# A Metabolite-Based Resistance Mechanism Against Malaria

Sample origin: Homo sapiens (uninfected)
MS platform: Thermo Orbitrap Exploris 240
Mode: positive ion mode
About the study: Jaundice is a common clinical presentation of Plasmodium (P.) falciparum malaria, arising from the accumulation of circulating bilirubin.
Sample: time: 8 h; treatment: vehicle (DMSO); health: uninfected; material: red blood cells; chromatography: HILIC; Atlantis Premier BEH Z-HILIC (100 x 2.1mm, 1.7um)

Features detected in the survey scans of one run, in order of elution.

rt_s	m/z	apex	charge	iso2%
294	387.084	6.2e4	-	-
294	171.103	4.7e5	-	-
294	174.038	3.6e5	-	-
294	137.071	3.1e5	-	-
294	336.170	9.5e4	-	-
294	155.080	7.3e4	-	-
294	783.260	6.2e4	-	-
295	200.128	5.5e5	-	-
295	277.104	5.9e4	-	-
296	149.059	1.7e5	-	-
296	166.091	1.5e5	-	-
296	224.128	8.7e4	-	-
296	133.099	8.4e4	-	-
296	268.011	6.6e4	-	-
296	210.050	6.5e4	-	-
297	407.238	1.8e5	-	-
297	186.221	1.5e5	-	-
297	495.342	1.0e5	1	-
298	85.028	3.0e5	-	-
298	100.112	1.1e5	-	-
298	166.134	6.9e4	-	-
298	353.100	5.7e4	-	-
299	204.110	3.1e5	-	-
299	145.049	1.8e5	-	-
300	184.144	6.9e4	-	-
300	167.013	5.8e4	-	-
300	140.961	5.6e4	-	-
301	158.117	4.1e5	-	-
301	132.098	2.6e5	-	-
301	243.170	1.3e5	-	-
301	100.112	1.2e5	-	-
301	139.122	9.5e4	-	-
302	204.133	4.5e5	-	-
303	133.099	1.7e5	-	-
303	85.027	1.2e5	-	-
303	182.129	8.1e4	-	-
303	132.109	8.1e4	-	-
303	173.128	7.7e4	-	-
304	207.130	1.3e5	-	-
304	619.162	1.1e5	-	-
304	204.140	1.0e5	-	-
304	162.112	7.4e4	-	-
304	341.243	6.7e4	-	-
304	452.321	5.7e4	-	-
305	92.110	5.6e5	-	-
305	60.044	5.3e5	-	-
305	132.105	3.2e5	-	-
305	461.358	2.3e5	-	-
305	132.106	2.3e5	-	-
305	134.106	1.7e5	-	-
305	234.027	1.2e5	-	-
305	794.546	7.3e4	-	-
305	159.121	5.8e4	-	-
305	214.253	5.8e4	-	-
306	747.270	4.7e5	-	-
306	181.988	1.0e5	-	-
306	204.087	8.4e4	-	-
306	319.222	7.0e4	-	-
306	277.049	5.7e4	-	-
306	201.131	1.7e5	-	-
306	212.106	9.0e4	-	-
306	204.148	6.5e4	-	-
307	133.099	1.8e5	-	-
307	90.091	1.7e5	-	-
308	171.149	3.0e5	-	-
308	138.115	2.5e5	-	-
309	748.273	2.4e5	1	-
309	204.083	1.2e5	-	-
309	275.053	1.1e5	-	-
309	204.142	1.0e5	-	-
309	132.108	8.5e4	-	-
309	204.103	7.8e4	-	-
310	195.122	4.1e5	-	-
310	319.116	1.3e5	-	-
310	754.287	6.7e4	1	-
310	383.138	6.1e4	-	-
311	184.985	4.2e5	-	-
311	204.145	9.1e4	-	-
311	132.097	8.8e4	-	-
311	397.153	7.8e4	-	-
311	462.361	7.4e4	-	-
311	341.098	7.2e4	-	-
311	307.044	6.7e4	-	-
311	182.985	6.6e4	-	-
312	204.139	1.4e5	-	-
312	680.479	1.3e5	-	-
312	64.016	1.2e5	-	-
312	205.132	8.4e4	-	-
313	173.136	1.2e5	-	-
314	204.163	1.1e5	-	-
315	100.112	1.1e5	-	-
315	160.097	5.8e4	-	-
316	242.079	7.9e4	-	-
316	209.092	6.3e4	-	-
317	111.091	2.9e5	-	-
317	226.105	5.7e4	-	-
318	202.144	2.2e5	-	-
318	195.122	4.0e5	-	-
318	139.122	8.2e4	-	-
319	707.490	8.9e4	1	-
319	151.096	7.0e4	-	-
319	368.219	6.4e4	-	-
320	202.155	1.9e5	-	-
320	374.301	1.2e5	-	-
321	111.091	3.2e5	-	-
321	176.128	1.8e5	-	-
322	192.123	5.7e5	1	-
322	60.044	3.5e5	-	-
322	142.086	1.1e5	-	-
323	204.129	4.4e5	-	-
323	243.279	7.1e4	-	-
323	122.071	5.7e4	-	-
324	83.060	2.1e5	-	-
324	330.088	9.6e4	-	-
324	336.169	8.8e4	-	-
324	262.085	5.9e4	-	-
325	217.154	6.0e4	-	-
326	182.057	5.8e5	-	-
326	347.217	1.9e5	1	-
326	260.106	1.1e5	-	-
327	92.110	4.1e5	-	-
328	188.139	4.9e5	-	-
331	132.098	3.3e5	-	-
331	260.124	2.1e5	-	-
331	116.082	8.5e4	-	-
332	747.270	2.8e5	-	-
334	69.070	1.9e5	-	-
334	144.094	1.5e5	-	-
334	144.078	9.2e4	-	-
334	175.086	6.8e4	-	-
334	133.108	6.7e4	-	-
334	219.170	6.2e4	-	-
334	144.128	5.7e4	-	-
335	130.086	3.5e5	-	-
335	90.055	1.6e5	-	-
335	275.053	8.7e4	-	-
335	132.107	8.4e4	-	-
335	144.075	6.5e4	-	-
335	144.055	6.1e4	-	-
335	150.112	5.6e4	-	-
336	172.133	5.1e5	-	-
336	133.099	1.8e5	-	-
336	461.358	1.7e5	-	-
336	748.273	1.4e5	-	-
336	319.116	1.3e5	-	-
336	319.222	1.2e5	-	-
336	144.125	1.1e5	-	-
336	196.133	7.5e4	-	-
336	447.202	6.5e4	-	-
337	279.133	5.5e5	-	-
337	145.099	4.0e5	-	-
337	138.116	2.7e5	-	-
337	267.107	1.7e5	1	-
337	309.178	1.2e5	-	-
337	325.152	8.9e4	-	-
337	244.079	8.0e4	-	-
337	321.111	6.4e4	-	-
338	144.114	1.1e5	-	-
338	173.128	6.5e4	-	-
339	317.089	7.5e4	-	-
340	122.071	1.2e5	-	-
340	341.098	6.1e4	-	-
341	166.084	3.8e5	1	-
341	408.206	2.4e5	1	-
341	84.080	1.0e5	-	-
341	280.137	8.7e4	-	-
341	309.118	6.6e4	-	-
342	274.122	1.5e5	1	-
342	759.270	1.3e5	1	19
342	260.053	9.4e4	-	-
342	314.057	9.0e4	-	-
343	144.095	1.8e5	-	-
343	144.109	1.6e5	-	-
343	203.150	5.5e4	-	-
344	111.091	4.1e5	-	-
345	144.115	9.0e4	-	-
345	144.089	8.4e4	-	-
345	145.099	3.5e5	-	-
345	329.207	2.9e5	1	-
346	144.106	5.1e5	-	-
346	111.091	4.7e5	-	-
346	195.122	3.7e5	-	-
348	184.985	2.9e5	-	-
348	178.086	8.9e4	-	-
351	139.119	2.0e5	-	-
352	261.180	2.8e5	1	-
354	118.081	2.2e5	-	-
354	494.811	1.1e5	1	-
354	226.143	1.1e5	-	-
357	164.128	7.5e4	-	-
360	177.142	2.1e5	-	-
360	90.055	1.5e5	-	-
360	158.040	8.3e4	-	-
360	230.151	5.7e4	-	-
361	140.068	2.9e5	-	-
361	157.045	5.6e4	-	-
362	150.058	4.7e5	-	-
362	346.233	2.2e5	1	-
362	257.147	2.1e5	-	-
363	119.083	4.6e5	1	-
363	184.985	2.9e5	-	-
363	273.121	1.8e5	1	-
363	125.107	5.6e4	-	-
364	794.440	6.6e4	-	-
365	358.233	2.0e5	1	-
365	296.083	6.3e4	-	-
366	118.105	6.3e4	-	-
368	194.117	3.5e5	-	-
368	305.207	1.8e5	1	-
368	508.002	1.2e5	-	-
368	188.119	5.6e4	-	-
369	190.107	8.0e4	-	-
370	177.134	1.8e5	-	-
371	383.138	4.8e5	1	-
371	194.117	4.1e5	-	-
371	218.138	6.8e4	-	-
371	162.112	6.2e4	-	-
371	150.061	6.2e4	-	-
372	130.159	2.7e5	-	-
372	166.086	1.0e5	-	-
372	162.076	7.9e4	-	-
372	160.097	5.9e4	-	-
372	224.128	5.6e4	-	-
373	193.020	3.0e5	-	-
373	146.165	1.9e5	1	-
373	76.039	1.2e5	-	-
373	188.121	9.2e4	-	-
374	190.143	3.4e5	1	-
374	170.117	3.1e5	1	-
374	278.116	1.7e5	1	-
374	208.100	1.4e5	-	-
374	212.106	9.5e4	-	-
374	176.122	8.9e4	-	-
374	254.175	6.0e4	-	-
375	133.032	2.6e5	-	-
375	88.075	2.0e5	-	-
375	100.112	1.5e5	-	-
375	248.975	8.8e4	-	-
375	158.068	8.5e4	-	-
375	707.490	6.2e4	1	-
375	212.128	5.6e4	-	-
376	150.112	3.1e5	1	-
376	104.053	1.3e5	-	-
376	138.048	1.1e5	-	-
376	166.086	9.8e4	-	-
376	218.094	7.0e4	-	-
376	109.063	6.4e4	-	-
377	203.223	2.1e5	1	-
377	276.155	2.0e5	1	-
377	155.069	9.5e4	-	-
377	258.127	8.8e4	-	-
377	177.125	6.6e4	-	-
378	184.985	3.0e5	-	-
379	83.060	2.2e5	-	-
379	139.058	1.5e5	-	-
379	238.144	5.6e4	-	-
380	176.131	2.5e5	-	-
380	119.089	2.3e5	-	-
380	174.112	1.7e5	1	10
380	202.143	1.4e5	-	-
380	176.134	1.1e5	-	-
382	148.121	1.6e5	-	-
383	130.159	2.8e5	-	-
383	146.111	1.1e5	-	-
383	87.044	8.0e4	-	-
384	184.985	3.4e5	-	-
384	72.081	1.8e5	-	-
384	147.114	1.5e5	1	-
386	146.121	3.5e5	-	-
386	251.069	3.1e5	1	-
386	146.114	2.7e5	-	-
386	186.112	2.5e5	-	-
386	146.123	1.3e5	-	-
386	393.338	9.6e4	-	-
388	90.091	1.3e5	-	-
389	214.143	1.4e5	-	-
389	147.124	7.5e4	-	-
392	83.060	2.3e5	-	-
393	130.159	3.2e5	-	-
393	393.338	1.1e5	-	-
393	273.138	8.0e4	-	-
396	194.117	4.7e5	-	-
396	115.086	7.3e4	-	-
396	241.146	8.7e4	-	-
397	146.092	5.1e5	1	-
397	232.109	3.0e5	1	31
398	130.159	3.2e5	-	-
398	230.113	1.8e5	1	-
398	468.815	7.1e4	-	-
399	470.811	4.1e5	-	-
399	511.837	2.5e5	-	-
399	303.883	2.5e5	-	-
399	535.837	2.0e5	1	-
399	492.815	2.0e5	-	-
399	512.821	1.3e5	-	-
399	453.783	1.3e5	-	-
399	487.837	1.3e5	-	-
399	488.821	9.8e4	-	-
401	184.985	3.1e5	-	-
401	158.117	1.1e5	-	-
402	375.321	1.3e5	1	-
402	242.151	1.0e5	-	-
404	123.103	4.2e5	-	-
405	278.116	3.3e5	1	6
405	212.106	1.0e5	-	-
405	176.133	7.8e4	-	-
407	168.069	2.4e5	-	-
408	100.112	1.7e5	-	-
408	241.148	9.1e4	-	-
408	148.097	8.0e4	-	-
408	217.154	6.5e4	-	-
408	75.100	2.1e5	-	-
409	88.075	3.4e5	-	-
409	276.155	2.4e5	1	-
410	241.161	8.8e4	-	-
411	160.099	2.5e5	-	-
411	118.088	2.3e5	1	19
411	160.092	8.9e4	-	-
411	167.012	6.2e4	-	-
411	447.342	6.0e4	-	-
411	160.102	5.8e4	-	-
412	162.112	3.2e5	-	-
412	104.070	1.9e5	-	-
412	185.983	1.5e5	-	-
413	114.066	2.4e5	-	-
413	588.211	8.6e4	1	-
413	190.979	7.2e4	-	-
413	220.011	5.8e4	-	-
414	116.070	3.2e5	-	-
414	230.113	2.0e5	1	-
414	182.117	1.4e5	-	-
414	228.195	1.2e5	1	-
414	200.121	1.2e5	-	-
414	122.099	9.3e4	-	-
414	106.086	9.1e4	-	-
414	89.107	6.1e4	-	-
415	198.052	5.8e5	1	6
415	244.111	5.0e5	1	4
415	88.075	4.3e5	1	-
415	160.092	1.3e5	-	-
415	70.065	7.5e4	-	-
415	160.090	6.5e4	-	-
415	707.490	6.0e4	-	-
415	160.102	5.9e4	-	-
416	182.078	4.7e5	1	-
416	194.138	2.7e5	1	-
416	374.301	1.3e5	-	-
416	161.094	9.1e4	-	-
417	204.134	5.1e5	1	-
417	204.103	8.8e4	-	-
417	708.510	8.0e4	-	-
418	218.150	5.2e5	1	-
418	200.128	4.2e5	-	-
418	175.144	2.4e5	-	-
418	184.133	1.3e5	-	-
418	203.131	9.5e4	-	-
418	508.002	5.7e4	-	-
418	219.145	5.5e4	-	-
419	184.985	3.7e5	-	-
419	70.065	2.7e5	-	-
419	203.145	1.9e5	-	-
419	243.161	7.5e4	-	-
420	100.075	1.0e5	-	-
420	185.128	1.4e5	-	-
420	241.146	9.7e4	-	-
420	221.092	7.4e4	-	-
420	241.095	7.3e4	-	-
420	69.045	6.2e4	-	-
421	225.121	1.4e5	-	-
422	132.102	5.1e5	-	-
422	188.128	5.1e5	-	-
422	175.144	3.6e5	1	-
422	115.123	2.8e5	-	-
423	241.162	8.4e4	-	-
424	212.068	6.0e4	-	-
424	175.109	5.7e4	-	-
425	114.066	2.5e5	-	-
425	196.094	1.2e5	-	-
425	160.034	6.5e4	-	-
426	74.078	4.9e5	-	-
426	146.081	4.3e5	1	-
426	278.116	1.6e5	1	-
426	237.087	9.3e4	-	-
426	241.146	8.7e4	-	-
427	120.084	3.2e5	-	-
427	158.092	2.0e5	-	-
427	64.016	1.7e5	-	-
427	260.993	7.5e4	-	-
427	470.811	7.0e4	-	-
427	123.091	6.2e4	-	-
427	283.132	6.1e4	-	-
428	170.970	8.1e4	-	-
429	601.318	7.6e4	1	-
429	261.130	6.4e4	-	-
431	388.316	8.2e4	-	-
431	228.159	7.3e4	-	-
432	203.223	5.2e5	1	-
433	132.102	5.1e5	-	-
433	184.985	4.0e5	-	-
433	130.159	3.4e5	-	-
